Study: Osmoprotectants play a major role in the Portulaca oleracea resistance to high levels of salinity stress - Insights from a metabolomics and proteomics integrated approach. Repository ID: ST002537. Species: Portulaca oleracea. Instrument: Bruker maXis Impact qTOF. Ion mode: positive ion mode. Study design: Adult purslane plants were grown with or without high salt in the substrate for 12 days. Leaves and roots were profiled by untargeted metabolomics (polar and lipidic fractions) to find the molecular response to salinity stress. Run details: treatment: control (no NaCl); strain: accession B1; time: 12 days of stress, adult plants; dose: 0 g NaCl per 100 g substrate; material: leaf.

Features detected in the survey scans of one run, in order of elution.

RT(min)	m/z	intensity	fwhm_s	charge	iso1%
0.77	612.9	2.9e3	4	-	-
0.77	305.1	2.7e3	5	-	-
0.77	518.9	2.7e3	4	1	50
0.77	290.0	2.7e3	5	-	-
0.77	296.9	2.6e3	4	-	-
0.77	706.4	2.6e3	4	-	-
0.77	316.0	2.5e3	4	-	-
0.77	449.9	2.5e3	4	-	-
0.77	869.8	2.4e3	3	-	-
0.77	610.9	2.4e3	4	-	-
0.77	707.4	2.3e3	4	-	-
0.77	581.9	2.2e3	3	-	-
0.77	649.4	2.1e3	4	-	-
0.77	499.9	2.1e3	2	-	-
0.77	752.9	2.1e3	3	-	-
0.77	569.4	2.0e3	3	-	-
0.77	650.9	2.0e3	2	-	-
0.77	272.0	2.0e3	3	-	-
0.77	471.9	1.9e3	3	-	-
0.77	614.9	1.9e3	2	-	-
0.77	532.9	1.9e3	3	-	-
0.77	471.0	1.9e3	4	-	-
0.77	692.9	1.8e3	2	-	-
0.77	867.8	1.7e3	3	-	-
0.77	355.0	1.7e3	2	-	-
0.77	507.9	1.6e3	3	-	-
0.77	385.9	1.6e3	1	-	-
0.77	726.9	1.5e3	2	-	-
0.77	592.9	1.5e3	2	-	-
0.77	506.4	1.4e3	2	-	-
0.77	345.0	1.3e3	3	-	-
0.77	754.9	3.1e3	4	-	-
0.77	334.0	3.0e3	5	-	-
0.77	469.9	2.8e3	4	-	-
0.77	317.0	2.8e3	4	-	-
0.77	535.4	2.6e3	3	-	-
0.77	705.9	2.5e3	3	-	-
0.77	284.0	2.4e3	4	-	-
0.77	650.4	2.4e3	4	-	-
0.77	693.4	2.3e3	2	-	-
0.77	763.9	2.2e3	3	-	-
0.77	649.9	2.2e3	4	-	-
0.77	764.4	2.2e3	3	1	62
0.77	119.6	2.1e3	6	-	-
0.77	506.9	2.1e3	3	-	-
0.77	432.9	2.1e3	4	-	-
0.77	868.8	2.1e3	4	-	-
0.77	613.9	1.9e3	4	-	-
0.77	635.9	1.9e3	3	-	-
0.77	497.9	1.9e3	3	-	-
0.77	657.9	1.8e3	2	-	-
0.77	648.4	1.8e3	2	-	-
0.77	507.4	1.7e3	3	-	-
0.77	568.9	1.7e3	3	-	-
0.77	297.9	1.7e3	3	-	-
0.77	630.9	1.7e3	4	-	-
0.77	226.0	1.7e3	2	-	-
0.77	692.4	1.7e3	2	-	-
0.77	123.0	1.7e3	6	-	-
0.77	377.0	1.6e3	3	-	-
0.77	405.9	1.6e3	4	-	-
0.77	488.0	1.6e3	2	-	-
0.77	508.4	1.6e3	3	-	-
0.77	697.9	1.6e3	3	-	-
0.77	546.9	1.5e3	2	-	-
0.77	634.9	1.5e3	3	-	-
0.77	424.0	1.3e3	3	-	-
0.77	592.4	1.2e3	2	-	-
0.78	556.4	2.9e3	4	-	-
0.78	383.9	2.8e3	3	-	-
0.78	498.9	2.8e3	4	-	-
0.78	90.5	2.6e3	5	-	-
0.78	753.9	2.5e3	3	-	-
0.78	282.0	2.4e3	4	-	-
0.78	556.9	2.4e3	4	-	-
0.78	489.0	2.3e3	3	-	-
0.78	656.9	2.2e3	2	-	-
0.78	469.0	2.1e3	4	-	-
0.78	569.9	2.1e3	4	-	-
0.78	414.9	2.0e3	3	-	-
0.78	273.0	2.0e3	3	-	-
0.78	199.1	1.9e3	3	-	-
0.78	553.9	1.8e3	2	-	-
0.78	708.4	1.8e3	3	-	-
0.78	494.9	1.7e3	3	-	-
0.78	812.9	1.7e3	3	-	-
0.78	635.4	1.6e3	2	-	-
0.78	557.9	1.6e3	4	-	-
0.78	225.0	1.6e3	3	-	-
0.78	749.9	1.3e3	2	-	-
0.78	570.4	1.3e3	2	-	-
0.78	669.8	1.3e3	3	-	-
0.79	265.0	3.1e3	4	-	-
0.79	487.0	2.8e3	3	-	-
0.79	611.9	2.7e3	4	-	-
0.79	585.9	2.5e3	4	-	-
0.79	101.0	2.4e3	6	-	-
0.79	222.0	2.3e3	4	-	-
0.79	292.0	2.3e3	3	-	-
0.79	648.9	2.0e3	4	-	-
